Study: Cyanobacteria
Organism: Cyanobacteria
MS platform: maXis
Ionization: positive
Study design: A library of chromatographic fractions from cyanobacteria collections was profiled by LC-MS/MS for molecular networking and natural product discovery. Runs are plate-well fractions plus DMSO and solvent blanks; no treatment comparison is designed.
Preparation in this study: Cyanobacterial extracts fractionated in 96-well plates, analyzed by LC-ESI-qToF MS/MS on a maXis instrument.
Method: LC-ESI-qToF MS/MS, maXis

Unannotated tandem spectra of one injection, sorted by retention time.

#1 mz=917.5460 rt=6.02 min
High, >30%: 917.5418	663.3492	436.1922	789.9812	563.2859	210.1476	677.9767	437.1955
Mid, 10-30%: 309.0952	663.4287	664.3504	790.4453	166.0256	418.1817	665.3486	285.1294	564.2978	896.3569	406.2733	536.2437	301.1023	827.7198	913.2996	563.4528	607.2403	609.1742	676.5707	848.7578

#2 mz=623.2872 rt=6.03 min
High, >30%: 623.2850
Mid, 10-30%: 579.2979
Low, <10%: 580.2994	547.2686	605.2723	591.2584	529.2578	283.1400	491.2372	563.2623	544.2579	545.2501	548.2644	503.2351	549.2130	573.2512	533.2186	577.2136	475.2366	620.3535	521.2240	546.2606	609.2374	463.2082	492.2543	421.2483	499.2554	505.2687

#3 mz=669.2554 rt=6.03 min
High, >30%: 669.2563	568.2287
Mid, 10-30%: 553.2054	554.2115	539.2285	551.2316	595.2161	540.2362	524.1959	569.2291	524.2471	523.2391	505.2188
Low, <10%: 210.1456	481.2271	496.2534	523.1973	479.2030	518.1957	521.2219	525.2229	411.2349	626.2642	511.7234	533.2162	477.2277	634.7557	648.2908

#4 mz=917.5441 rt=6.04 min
High, >30%: 917.5461	210.1537	563.2903	663.3472	436.1917	536.2427	789.9962	565.9640	209.0407	310.0951	790.4387
Mid, 10-30%: 677.9784	437.2052	409.1500	309.0930	243.1132	791.4399	175.9929	730.3685	863.1113	310.1452	209.1293	453.9592	615.7204	845.6298	480.2912	565.3064	839.2465

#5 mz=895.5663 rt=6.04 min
High, >30%: 750.4497	751.4530	210.1485	496.2509	478.2470
Mid, 10-30%: 396.2018	378.1899	624.3716	497.2563	398.2054	624.3408	251.0910	890.1232	496.2982	522.2494	323.1638	782.0050	223.0997
Low, <10%: 763.6854	257.1923	752.4571	224.1674	492.3125	270.1084	771.2337	665.7122	350.1900	711.6851

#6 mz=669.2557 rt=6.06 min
High, >30%: 669.2547
Mid, 10-30%: 568.2295
Low, <10%: 539.2270	551.2294	523.1941	536.2156	553.2110	540.2328	533.2200	569.2302	595.2149	525.2083	552.2325	509.2162	520.1959	496.2513	526.2277	570.2343	519.2011	524.2037	579.2592	505.2148	554.2040	508.2360	625.2593	524.2415	541.2513	580.1902

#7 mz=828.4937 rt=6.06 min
High, >30%: 725.4307	726.4338	598.3282	137.1308
Mid, 10-30%: 727.4345	599.3269	513.2809	359.1436	182.1174	182.0655	264.1178	554.3351	825.9703
Low, <10%: 268.1626	712.4111	728.4357	444.1938	514.2796	222.0654	485.2838	499.2643	711.4366	566.4147	497.6620	126.1413	826.0330	333.1435	601.3453

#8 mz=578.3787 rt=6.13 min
High, >30%: 578.3771
Mid, 10-30%: 168.0978	200.1613	250.1405	141.0499	268.1495	509.8884	220.1671	532.3726
Low, <10%: 395.2516	269.1576	504.8763	107.9659	285.1397	444.9173	182.1121	282.1665	212.1625	100.1248	433.2783	575.4141	180.0854	251.1479	475.0802	434.2765	502.7632	286.1691	350.8982

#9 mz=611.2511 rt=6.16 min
High, >30%: 611.2486
Mid, 10-30%: 551.2286	552.2305	609.2427	583.2628	211.1548	462.2662	597.2086	541.2867	127.0348	434.2225	408.1251	353.2434	591.2798
Low, <10%: 313.1882	467.2434	360.8136	504.7868	527.1871	592.2820	463.3752	520.2094	549.2068	465.2187	499.7019	543.6508	579.2733	582.2227

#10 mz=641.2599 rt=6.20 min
High, >30%: 641.2601
Mid, 10-30%: 554.2518	555.2524	639.2791	581.2332	311.1581	491.2048	578.3794	583.2443	519.2358	540.2305	539.2294	367.2234	537.2431
Low, <10%: 492.2068	501.2321	549.2051	503.2078	537.3058	524.2725	329.1829	414.2434	347.1844	467.2125	511.2581	453.2683	476.2607	520.1940

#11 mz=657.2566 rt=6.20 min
High, >30%: 657.2533	556.2297
Mid, 10-30%: 655.2707	511.2383	510.1888	568.2386	610.3175	583.2167	544.2241	536.2135	469.1819	521.2209	540.2369	523.2291	557.2306	484.2045	573.7564	541.2342	558.2589	522.2151	467.2519	518.7032	528.1105	617.9895	425.2077	534.2271	524.2216	538.2346

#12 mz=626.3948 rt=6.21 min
High, >30%: 481.2921	254.1381	482.2931
Mid, 10-30%: 255.1416	538.2473
Low, <10%: 483.2905	608.3881	236.1249	624.2839	112.0377	125.0950	182.1503	565.2001	581.3115	130.0466	210.1532	609.2280	242.1770	472.2385	410.6984	521.2140	580.2925	453.2959	211.1548	224.1600	582.3026	623.2809	496.2774

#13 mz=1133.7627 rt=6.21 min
High, >30%: 578.3765	579.3802
Mid, 10-30%: 580.3800
Low, <10%: 532.3705	537.3492	395.2462	534.3800	267.1303	581.3937	752.3100	579.1945

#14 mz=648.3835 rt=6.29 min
High, >30%: 648.3836	394.1829
Mid, 10-30%: 294.1312	395.1852	210.1478
Low, <10%: 521.2817	178.1211	578.3759	168.1003	295.1340	211.0536	100.1155	579.3763	166.0846	529.7354	377.2482	250.1422	348.1705	156.1413	534.3157	196.0963	423.6536	487.2252	120.0624	232.1373	546.2245	559.7034	589.2342

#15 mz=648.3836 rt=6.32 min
High, >30%: 648.3833	394.1834
Mid, 10-30%: 294.1294	395.1867	521.2817
Low, <10%: 522.2762	295.1377	232.1293	301.1717	396.1868	552.2319	210.1479	645.2672	254.1407	578.3789	377.2397	296.1340	145.1081	579.7163	626.2635	536.3244	141.0521	365.1816	535.3181	183.1051	156.1422	568.7516	592.5867

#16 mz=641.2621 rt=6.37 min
High, >30%: 639.4081	641.2651
Mid, 10-30%: 301.1758	639.2560	533.2304	549.2112	496.2420	554.2482	552.2164	521.2079	568.2476	507.1864	491.2182	302.1824	553.2796	555.1852	581.2589
Low, <10%: 563.2634	395.2310	557.7324	618.1776	438.1572	554.1689	465.2220	529.1768	557.2248	493.2664	495.2494

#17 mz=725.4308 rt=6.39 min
High, >30%: 725.4310	722.5122	598.3300
Mid, 10-30%: 485.2776	301.1764	723.5129	182.0633	484.3741	137.1330	513.2798	210.1485	128.1116	354.2392	723.4538	486.2844	705.2014	237.0690	514.2756	196.0964	237.1180	527.7540	723.2272	472.7318	499.2723	679.7225	488.7775	595.6921	600.3336

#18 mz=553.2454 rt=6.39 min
High, >30%: 553.2411
Mid, 10-30%: 551.3534	228.1591	453.2253	525.2515
Low, <10%: 301.1736	200.1648	526.2552	465.1903	481.2573	409.2353	524.2034	451.2311	509.2549	510.2256	454.2202	395.3362	436.2268	421.2018	483.3977	452.2231	550.3867	435.2024	479.2093	527.2662	546.6389	505.4355	480.2784

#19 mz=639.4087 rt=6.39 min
High, >30%: 639.4078
Low, <10%: 624.2889	549.2072	506.7473	522.2158	553.2970	505.2153	520.7203	563.2612	578.2084	243.1413	523.2258	301.1732	521.2317	500.7124	504.1431	245.1378	544.2340	530.2397	545.2273	581.2509	512.7008	541.2219	239.9953	469.2461	557.2155	503.2039	509.2235

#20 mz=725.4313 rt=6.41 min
High, >30%: 725.4330	598.3251	513.2830	485.2804	599.3351
Mid, 10-30%: 331.1462	487.2782	182.1167	155.1570	641.3773	711.8873	359.1457	276.0980	375.8166	514.2798	179.0692	657.0725	658.3537	723.4985	137.1355	183.0694	600.7305	486.2716	173.0404	395.8549	198.1334	301.1889	313.2657

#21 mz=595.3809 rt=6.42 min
High, >30%: 595.3799	593.3751
Mid, 10-30%: 141.0523	250.1394
Low, <10%: 510.2903	467.2133	127.0370	178.0825	221.1410	190.0868	359.2087	216.0971	583.2205	133.1155	169.0968	301.1816	509.2888	520.3048	588.9350	155.0699	243.1196	268.1519	374.7177	196.0878	296.1803	537.2426	251.1384	355.2626

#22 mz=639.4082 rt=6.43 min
High, >30%: 639.4067
Low, <10%: 287.1418	553.2974	581.2143	624.2565	301.1734	555.2056	543.2147	199.0927	232.0910	495.2317	493.2494	210.1511	533.2194	535.7252	200.1049	168.0604	553.1917	563.2595	554.3366	214.1267	509.2578	631.2402	635.7040	612.2308	536.2206	575.7252	597.2139

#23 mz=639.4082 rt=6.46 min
High, >30%: 639.4080
Low, <10%: 495.1947	554.2545	637.2658	539.2096	601.7064	546.3131	200.1443	544.2410	524.2163	367.2005	518.7895	617.1735	522.1859	632.7868	594.1682	622.2172	506.2008	507.0609	535.2255	324.9768	549.2069	551.7601	552.2378	577.1989	520.2077	562.5511	587.7280

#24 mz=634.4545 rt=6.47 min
High, >30%: 634.4554	617.4275	476.2174	565.7326	595.2161	536.2419	500.1113	172.0678	540.7450	226.9441	449.8426	605.2365	520.1776	588.2250	176.8231	528.2112	587.2166	156.0752	528.3256	631.1757	133.0856	522.0449	599.3409	141.0529	147.0760	301.1785	477.0125	516.9687

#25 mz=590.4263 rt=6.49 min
High, >30%: 250.1428	168.0981	590.4243	141.0503	263.1281	268.1505	510.5224	155.0699	100.1149	574.4157
Mid, 10-30%: 588.2328	538.3735	178.0844	220.1802	397.1905	228.1522	451.1059	120.0494	182.1559	200.1669	219.9794	587.2265	196.0992	447.2662	222.1781	530.7256	559.3224	296.1979

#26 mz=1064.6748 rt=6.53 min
High, >30%: 210.1483	764.4342	765.4324	211.1478
Mid, 10-30%: 919.5706	510.2235	591.3234	492.2197	638.3284	237.0707	392.1713	265.0720	301.2407	616.2691	766.4309
Low, <10%: 210.0601	1064.6802	166.0862	224.1672	435.1022	1014.8549	544.9557	1022.0974	765.5781	808.4172	100.1109	635.2776	365.1268

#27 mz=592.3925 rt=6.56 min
High, >30%: 592.3953	532.3653	537.3502	141.0525	533.3786
Mid, 10-30%: 268.1499	250.1398	395.2574	196.0957	396.8411	539.3508	437.2092	212.2115	222.1571	296.1975	131.0567	210.1484	178.0823	392.2276	180.9329	277.2598	437.2974	547.8257	545.5129	509.2679	228.0035	537.4082	142.9536

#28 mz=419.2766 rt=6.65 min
High, >30%: 419.2762
Low, <10%: 136.0780	299.1587	149.0219	378.0267	382.3382	417.3156	155.0872	293.1384	341.2091	383.1013	392.8330	412.1680	143.0680	165.0552	145.9390	182.0898	249.0264	226.9466	416.2470

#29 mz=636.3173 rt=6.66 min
High, >30%: 636.3174	564.2202	631.7479	634.3901
Mid, 10-30%: 535.2366	558.2277	550.2297	490.2576	557.2150	631.2499	530.2258	536.2143	588.2544	563.2689	529.6531	500.2208	552.2709	521.2124	522.2217	529.7079	545.7458	550.7213	597.7729	390.1895	533.2090	520.2374	544.7280	377.0367

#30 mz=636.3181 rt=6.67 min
High, >30%: 636.3174	631.2572
Mid, 10-30%: 557.7422	566.2221	549.7354	529.2275	550.2302	549.2166	631.7476	551.2298	589.2288	521.7133	563.2267	536.2222	508.2188	490.2106	576.2990	514.2348	547.2210	625.3294	488.2100	543.2202	584.6732	608.9098	528.7292	560.8015	522.0726	599.2292

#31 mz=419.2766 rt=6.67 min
High, >30%: 419.2759
Mid, 10-30%: 182.0813	136.0762
Low, <10%: 257.1766	251.0975	407.6752	100.1109	166.0617	127.0191	354.2843	157.0416	303.1750	374.8335	125.1330	129.0912	294.1566	219.2067	354.8994

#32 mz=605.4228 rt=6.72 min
High, >30%: 605.4225
Mid, 10-30%: 603.5876
Low, <10%: 387.0069	545.7970	565.0513	323.1461	335.1226	547.3372	466.8903	501.8755	541.2497	562.7826	267.1141	383.2027	405.7804	140.1501	143.1299	460.2145	282.1397	576.2527	114.0529	491.2183	522.1588	549.2479	595.7407	358.0779	301.2373	519.2974

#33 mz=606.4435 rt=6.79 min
High, >30%: 606.4422
Mid, 10-30%: 250.1442	268.1514	141.0526	178.0830	196.0934	212.1992	168.0993
Low, <10%: 450.2731	591.7636	594.2459	379.9251	603.5530	603.2548	213.2006	566.2532	595.2473	304.8994	135.0421	604.4824	107.9659	156.1349	158.9653	232.9468	509.3310	565.2449	565.7466	567.2910

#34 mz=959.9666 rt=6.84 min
High, >30%: 959.9647
Mid, 10-30%: 561.3105	226.9450	605.2957
Low, <10%: 182.1693	210.1496	832.4526	460.8210	590.2495	607.3123	385.2939	925.3335	237.0659	886.3216	835.1928	384.2710	515.2009	707.3632	774.7535	182.1505	867.1512	382.2799	882.6221	740.9821	832.8189	873.4926	890.0407	156.1375

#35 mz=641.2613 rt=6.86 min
High, >30%: 641.2571
Mid, 10-30%: 639.2718	563.2277	226.9506	188.1025	536.2393	623.2546	639.4613	521.2067	568.2332	475.2493	491.2052	508.2448	552.3634
Low, <10%: 547.2280	527.7402	552.1996	564.2385	565.2421	621.4479	439.2094	512.1965	232.0668	631.2352	590.2203	548.7581	631.7440	100.1133

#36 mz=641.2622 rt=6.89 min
High, >30%: 641.2602	563.2303
Mid, 10-30%: 491.2033	623.2511	536.2396	581.2436	493.2584	492.2141	569.2284	639.2621	537.2343	582.2497	524.2385	630.9506	492.2451	493.2217
Low, <10%: 533.2131	555.2532	531.2253	566.2347	523.2300	547.2312	495.1902	526.2734	475.2484	519.2366	531.7529	564.2398

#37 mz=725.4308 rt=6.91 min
High, >30%: 725.4305
Mid, 10-30%: 513.2767	137.1335	182.1187	425.2586	359.1374	485.2830	722.2853	723.2538	298.1706	226.9484	229.1682	428.8270	539.7180	428.2831	507.8141
Low, <10%: 210.1495	287.1766	426.2625	494.7578	446.2154	460.2998	527.2265	598.9462	631.2856	322.2628	585.2793	723.4233

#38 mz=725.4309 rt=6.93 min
High, >30%: 725.4315
Mid, 10-30%: 137.1324	485.2819	331.1461	359.1368	513.2707	495.2704	155.1458	198.1143
Low, <10%: 182.1177	444.1953	213.1683	598.3240	663.3008	722.4368	315.9061	570.2766	723.4382	199.1094	678.7729	626.2897	661.0934	236.1290	569.3122	638.3461	360.1418	468.2763	670.7388

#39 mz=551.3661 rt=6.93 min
High, >30%: 551.3666	168.0984
Mid, 10-30%: 141.0502	250.1430	251.1446	549.1963	451.3109
Low, <10%: 514.2794	268.1559	522.2358	169.0980	133.9756	339.9344	196.1409	267.1107	467.7983	119.9534	518.9797	499.2346	451.2662	452.3746	521.2420	100.1108	220.9397	410.1338	309.1716	507.1997	473.8097

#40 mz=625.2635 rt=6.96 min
High, >30%: 625.2629
Mid, 10-30%: 607.2533	502.2264	538.2175	547.2297
Low, <10%: 534.2155	520.2434	493.2124	517.2203	608.2606	492.8826	458.3334	503.1979	501.2267	579.2531	533.2124	486.8696	539.2175	295.1369	548.2268	515.2099	528.1564	551.8023	559.7460	450.2058	496.3707	552.4804	474.2476

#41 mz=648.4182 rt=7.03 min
High, >30%: 648.4182
Mid, 10-30%: 210.1515	262.1429	394.2128	362.1911	547.2686	489.2895	508.7339	531.7392	317.2128	399.1761	149.9404	361.0971	531.1840	294.1597	516.2287	615.3156
Low, <10%: 509.7489	534.2112	636.8887	206.0781	625.0303	226.9500	233.1686	238.1119	448.2525	528.2203	549.2172

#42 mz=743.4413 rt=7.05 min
High, >30%: 598.3313	743.4382
Mid, 10-30%: 513.2741	599.3400	137.1320	601.3353	600.3318	146.1204	182.0589	514.2689	210.1482	226.9513
Low, <10%: 106.9652	399.1750	741.4658	331.1357	607.7653	301.2405	336.2019	612.3008	231.1731	495.2801	626.7329	485.2728	741.7943	679.3121	268.1624	246.9452

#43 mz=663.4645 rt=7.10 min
High, >30%: 663.4626
Low, <10%: 337.1186	661.2627	444.2166	268.2017	210.1438	182.1613	290.1761	494.7846	589.2635	659.6566	421.1831	538.2303	634.7511	607.2409	508.0924	595.2794	451.1396	468.7289	536.7630	550.3867	597.0872	339.2378	544.2684	605.2660	540.3056	661.4533	621.1259

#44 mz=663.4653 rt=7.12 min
High, >30%: 663.4612
Low, <10%: 210.1490	529.1219	642.7944	633.2726	397.1825	515.2280	513.2331	156.1300	405.2433	514.7944	632.0311	661.2165	226.9522	566.8789	158.9578	201.1085	227.9496	292.9629	350.1939	493.8773	563.2643	573.2990	144.1006	268.1919	509.2145	566.2678	451.1818

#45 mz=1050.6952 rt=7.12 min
High, >30%: 210.1486	750.4543	478.2419	751.4525
Mid, 10-30%: 396.1987	211.1485	496.2516	623.3525	624.3572	479.2452	905.5849	752.4657	906.5801
Low, <10%: 754.4485	480.2522	100.1127	944.0083	397.2036	269.1032	123.0422	156.1424	107.9700	132.9066	497.2627	101.1151	146.1266	1050.6979	213.1551

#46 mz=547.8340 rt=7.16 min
High, >30%: 547.8323	210.1493
Mid, 10-30%: 156.1398	472.2729	544.8177	472.7684	484.2868	485.2894	545.3049	545.8154	484.7868	419.1716	536.2538	427.1552	474.2734	309.0806	535.3849	309.1041	545.3375
Low, <10%: 451.2620	483.7477	157.1412	453.6540	436.1894	473.2687	528.0007	418.2308	431.1381

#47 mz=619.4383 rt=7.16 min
High, >30%: 619.4365
Mid, 10-30%: 362.1886
Low, <10%: 616.3925	617.3266	617.3901	447.7722	494.2355	262.1437	431.2290	516.2177	584.6775	513.2194	594.2015	492.8869	497.8127	168.1016	309.1996	355.1611	612.2535	363.1992	148.9793	210.1437	388.8531	183.0649	268.1559	314.1822	503.3790	572.9224

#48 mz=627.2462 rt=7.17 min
High, >30%: 627.2410	625.2646
Mid, 10-30%: 540.2328	494.1965	210.1487	453.1928	494.2298	523.2321	541.2341	495.2293	501.2207	607.2388	560.8198	528.2272	226.9410	490.2391	567.2198	520.2396
Low, <10%: 558.8166	474.8022	496.2196	550.2135	477.2277	325.1310	503.1976	559.8224	198.1053	517.3486

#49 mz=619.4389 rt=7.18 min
High, >30%: 619.4342
Mid, 10-30%: 617.3912	262.1441
Low, <10%: 250.1551	501.2066	211.1518	440.2568	363.1991	532.7629	263.1150	534.2662	491.1870	533.2638	391.2901	285.1328	509.7488	489.3097	611.7117	260.1789	603.9686	141.0492	362.1867	616.4065	226.9468

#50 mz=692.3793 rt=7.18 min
High, >30%: 692.3803	579.2962
Mid, 10-30%: 573.2511	580.2930	605.2742	605.3227	210.1465	547.2667	606.3579	581.3066	555.2905	558.8298	574.2498	660.3466	501.7057	287.2136	506.2946	325.1740	158.9628
Low, <10%: 545.2460	637.1346	585.7173	606.2817	178.1195	465.2272	578.2942	593.3284	161.0195

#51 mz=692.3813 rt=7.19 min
High, >30%: 692.3781	579.2975
Mid, 10-30%: 547.2646	605.3317	573.2501
Low, <10%: 226.9509	574.2611	606.3372	580.2914	606.2868	546.2616	581.3286	376.7121	545.2474	582.9127	690.8303	558.8185	605.2798	661.3521	407.2209	581.2854	141.0516	487.2516	568.0925	189.0919	539.3342	603.7585	409.7350
